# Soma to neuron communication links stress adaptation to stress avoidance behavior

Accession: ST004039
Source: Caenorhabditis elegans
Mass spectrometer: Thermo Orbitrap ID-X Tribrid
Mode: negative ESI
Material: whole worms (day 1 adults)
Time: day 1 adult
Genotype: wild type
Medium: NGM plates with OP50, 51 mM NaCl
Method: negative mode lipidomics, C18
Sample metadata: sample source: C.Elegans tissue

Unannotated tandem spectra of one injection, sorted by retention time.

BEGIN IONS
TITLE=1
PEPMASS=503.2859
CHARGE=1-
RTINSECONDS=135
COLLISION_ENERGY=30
59.0137 999
127.8879 601
353.1510 647
469.7333 636
503.2809 614
END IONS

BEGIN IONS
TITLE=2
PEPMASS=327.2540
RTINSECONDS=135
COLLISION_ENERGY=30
59.0138 999
80.0236 128
107.9521 139
197.8510 132
327.2560 539
END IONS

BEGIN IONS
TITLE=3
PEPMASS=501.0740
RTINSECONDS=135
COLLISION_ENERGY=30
59.0138 109
87.0085 35
284.9745 83
303.2332 999
303.2752 62
304.2368 417
316.8311 35
353.0359 84
461.9280 34
501.0758 119
END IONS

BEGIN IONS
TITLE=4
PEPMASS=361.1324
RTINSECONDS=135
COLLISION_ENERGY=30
59.0139 252
81.9000 87
87.0093 109
113.0606 118
137.8238 90
361.1323 999
END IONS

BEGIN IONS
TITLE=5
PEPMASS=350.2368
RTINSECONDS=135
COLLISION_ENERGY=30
61.9882 104
68.9299 102
83.8787 87
150.8382 97
208.2046 90
350.2368 999
END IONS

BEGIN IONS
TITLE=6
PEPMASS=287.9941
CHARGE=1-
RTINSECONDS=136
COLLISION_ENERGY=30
59.0137 999
61.9894 82
203.9746 70
227.9729 138
END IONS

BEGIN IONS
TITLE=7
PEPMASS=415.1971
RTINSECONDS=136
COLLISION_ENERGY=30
51.4661 206
54.3328 233
59.0137 999
66.5991 244
68.3575 208
87.0086 270
88.5351 185
143.0708 241
END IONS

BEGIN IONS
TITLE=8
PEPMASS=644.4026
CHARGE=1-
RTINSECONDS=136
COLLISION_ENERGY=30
86.7608 134
89.6386 160
111.4428 158
166.5271 134
243.5854 149
312.0661 145
584.3826 999
END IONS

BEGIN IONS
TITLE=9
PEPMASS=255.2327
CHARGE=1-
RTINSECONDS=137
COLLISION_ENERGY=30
255.1243 17
255.1617 14
255.1968 144
255.2324 999
255.2611 14
255.2684 19
END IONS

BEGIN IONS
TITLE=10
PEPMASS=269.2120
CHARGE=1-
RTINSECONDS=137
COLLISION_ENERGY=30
59.0138 111
269.2126 999
END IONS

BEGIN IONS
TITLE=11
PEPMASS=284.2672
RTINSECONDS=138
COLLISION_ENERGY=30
106.8836 97
112.0790 95
284.2688 999
END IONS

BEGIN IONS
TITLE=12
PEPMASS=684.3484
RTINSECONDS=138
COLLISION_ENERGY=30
141.0163 999
175.2339 146
582.5438 174
638.9949 176
END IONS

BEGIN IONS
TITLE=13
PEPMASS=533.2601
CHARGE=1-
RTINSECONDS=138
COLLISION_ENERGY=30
59.0140 956
113.0605 941
391.7585 999
478.7200 727
END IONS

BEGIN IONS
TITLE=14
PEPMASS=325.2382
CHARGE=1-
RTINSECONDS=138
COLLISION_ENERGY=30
130.0517 310
325.2383 999
END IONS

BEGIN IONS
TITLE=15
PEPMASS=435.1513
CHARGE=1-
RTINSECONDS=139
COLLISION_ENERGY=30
59.0138 126
108.9548 45
113.9602 53
243.0004 41
351.0550 59
435.1519 999
END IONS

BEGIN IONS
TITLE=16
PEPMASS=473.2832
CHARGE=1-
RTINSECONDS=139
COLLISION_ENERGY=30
59.0137 188
87.0090 52
98.0727 41
257.0229 42
473.2831 999
END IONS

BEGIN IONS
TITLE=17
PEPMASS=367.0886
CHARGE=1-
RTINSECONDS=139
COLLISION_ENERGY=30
53.9334 106
59.0138 297
285.2431 163
351.0591 219
367.0889 999
END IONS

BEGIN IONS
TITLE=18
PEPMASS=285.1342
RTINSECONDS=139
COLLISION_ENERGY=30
59.0138 999
END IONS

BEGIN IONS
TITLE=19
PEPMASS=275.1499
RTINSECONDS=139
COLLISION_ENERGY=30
59.0138 999
61.5878 562
96.1478 627
99.0452 800
END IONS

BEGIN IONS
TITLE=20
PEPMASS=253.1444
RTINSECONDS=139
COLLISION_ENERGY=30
209.1542 999
END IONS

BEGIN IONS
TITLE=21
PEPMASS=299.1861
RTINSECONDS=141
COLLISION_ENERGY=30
59.0139 540
60.0279 263
87.0086 574
113.0612 253
148.0660 338
156.1136 326
174.9922 270
217.0039 999
299.1888 714
END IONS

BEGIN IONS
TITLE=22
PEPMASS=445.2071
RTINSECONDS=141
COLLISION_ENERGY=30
59.0139 999
102.9899 265
183.0293 315
END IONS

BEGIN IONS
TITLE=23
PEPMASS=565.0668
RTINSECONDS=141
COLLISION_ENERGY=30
64.9936 736
279.2349 999
371.7274 780
536.6517 755
END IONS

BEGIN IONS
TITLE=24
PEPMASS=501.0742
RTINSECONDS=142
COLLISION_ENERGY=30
58.9933 26
59.0137 127
113.1338 30
121.9997 24
130.1519 29
178.0524 24
196.0381 73
205.1960 33
214.0496 62
259.2430 55
284.9739 120
303.2328 999
304.2366 429
353.0366 141
501.0746 188
END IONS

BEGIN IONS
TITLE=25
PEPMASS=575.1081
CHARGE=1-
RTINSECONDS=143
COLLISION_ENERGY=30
65.9315 297
97.0663 308
155.8463 328
184.1216 338
284.9758 999
353.0356 492
END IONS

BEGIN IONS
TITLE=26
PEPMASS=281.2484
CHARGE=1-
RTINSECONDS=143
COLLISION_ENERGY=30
66.6136 14
281.2484 999
END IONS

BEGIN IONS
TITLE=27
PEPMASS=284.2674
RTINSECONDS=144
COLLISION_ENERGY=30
56.9098 82
59.0139 101
129.9641 94
169.8318 93
284.2679 999
END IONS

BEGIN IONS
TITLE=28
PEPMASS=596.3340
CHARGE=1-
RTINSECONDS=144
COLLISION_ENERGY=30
111.7731 88
116.8626 88
315.5265 108
375.1799 295
596.3333 999
END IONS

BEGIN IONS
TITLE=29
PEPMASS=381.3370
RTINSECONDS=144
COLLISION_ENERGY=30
89.5640 174
123.5450 197
137.7712 205
161.9435 230
217.0041 343
273.3868 162
381.3399 999
END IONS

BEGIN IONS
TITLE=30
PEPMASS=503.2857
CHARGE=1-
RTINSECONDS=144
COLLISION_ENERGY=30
59.0139 971
217.9782 365
279.2340 999
286.9715 489
END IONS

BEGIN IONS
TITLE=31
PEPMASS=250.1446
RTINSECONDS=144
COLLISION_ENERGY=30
68.2965 55
74.0769 73
84.5671 57
104.7851 54
250.1449 999
END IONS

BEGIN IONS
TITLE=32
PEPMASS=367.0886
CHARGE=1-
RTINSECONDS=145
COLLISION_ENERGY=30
59.0139 298
64.9925 106
98.9155 120
351.0560 173
367.0892 999
END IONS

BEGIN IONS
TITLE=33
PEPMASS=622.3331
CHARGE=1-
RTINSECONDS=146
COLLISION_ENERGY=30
68.2547 170
87.3252 140
141.0170 999
428.0775 187
END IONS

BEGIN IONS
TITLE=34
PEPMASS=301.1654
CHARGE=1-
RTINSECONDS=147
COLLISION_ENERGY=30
59.0138 999
87.0088 329
97.0660 226
111.0445 208
301.1616 730
END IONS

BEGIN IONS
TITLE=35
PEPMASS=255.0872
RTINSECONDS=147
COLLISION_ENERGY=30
204.8471 999
END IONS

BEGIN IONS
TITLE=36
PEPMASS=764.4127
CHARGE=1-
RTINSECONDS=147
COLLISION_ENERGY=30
83.0505 550
137.0970 468
206.8361 334
232.8403 291
257.2276 393
301.2218 999
442.0318 338
END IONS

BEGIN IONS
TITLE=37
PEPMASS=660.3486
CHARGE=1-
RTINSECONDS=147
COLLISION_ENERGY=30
124.0151 98
141.0167 999
278.9243 72
388.1515 88
550.5479 101
END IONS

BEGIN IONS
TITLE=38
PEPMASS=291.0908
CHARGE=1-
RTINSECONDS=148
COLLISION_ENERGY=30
59.0141 292
90.8024 177
111.1740 169
164.0475 189
257.4187 211
291.0913 999
END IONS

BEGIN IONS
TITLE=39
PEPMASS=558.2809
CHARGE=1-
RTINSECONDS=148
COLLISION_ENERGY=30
71.4550 35
73.4571 31
109.6119 31
122.6278 32
144.6593 41
192.6648 33
279.2327 999
476.2781 121
END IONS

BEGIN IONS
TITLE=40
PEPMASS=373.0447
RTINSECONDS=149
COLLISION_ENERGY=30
59.0138 958
225.0075 283
357.0148 999
END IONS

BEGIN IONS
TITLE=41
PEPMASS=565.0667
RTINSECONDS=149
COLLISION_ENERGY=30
101.8803 420
197.9760 395
279.2348 999
295.1491 444
END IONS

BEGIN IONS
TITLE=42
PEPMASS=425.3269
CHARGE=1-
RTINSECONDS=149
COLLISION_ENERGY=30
59.0139 378
78.7249 266
425.3263 999
END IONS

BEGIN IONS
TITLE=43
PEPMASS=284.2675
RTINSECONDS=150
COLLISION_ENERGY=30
59.0139 109
87.0083 122
284.2675 999
END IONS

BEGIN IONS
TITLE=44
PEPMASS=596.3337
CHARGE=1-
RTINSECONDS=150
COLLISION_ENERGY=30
65.0835 285
212.0102 272
375.1775 432
596.3361 999
END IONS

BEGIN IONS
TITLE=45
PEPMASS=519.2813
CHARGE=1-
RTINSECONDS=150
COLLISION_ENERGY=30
59.0138 999
62.9565 534
113.0613 742
312.2500 616
501.0764 842
END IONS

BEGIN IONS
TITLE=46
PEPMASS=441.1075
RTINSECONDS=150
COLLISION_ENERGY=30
59.0139 869
119.1550 368
147.0119 398
363.0974 356
396.2997 999
425.0767 832
END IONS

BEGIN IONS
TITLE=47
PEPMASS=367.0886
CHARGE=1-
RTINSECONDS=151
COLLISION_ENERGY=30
70.9217 121
79.0109 115
85.9994 110
216.9595 117
351.0555 171
367.0904 999
END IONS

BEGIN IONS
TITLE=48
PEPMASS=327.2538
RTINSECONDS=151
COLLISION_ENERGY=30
59.0139 378
166.2159 155
309.2451 316
327.2575 999
END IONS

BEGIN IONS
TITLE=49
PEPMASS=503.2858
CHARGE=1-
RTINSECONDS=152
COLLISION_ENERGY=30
59.0139 402
111.9165 163
207.1807 185
279.2325 999
321.7649 145
503.2795 147
END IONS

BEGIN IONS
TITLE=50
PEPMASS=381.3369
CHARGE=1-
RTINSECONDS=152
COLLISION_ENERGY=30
62.3476 164
62.8211 171
65.5391 156
100.7525 158
217.0046 253
286.8920 179
381.3399 999
END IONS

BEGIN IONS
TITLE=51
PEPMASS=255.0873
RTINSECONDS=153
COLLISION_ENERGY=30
255.1235 14
255.1628 14
255.1965 148
255.2323 999
255.2605 14
END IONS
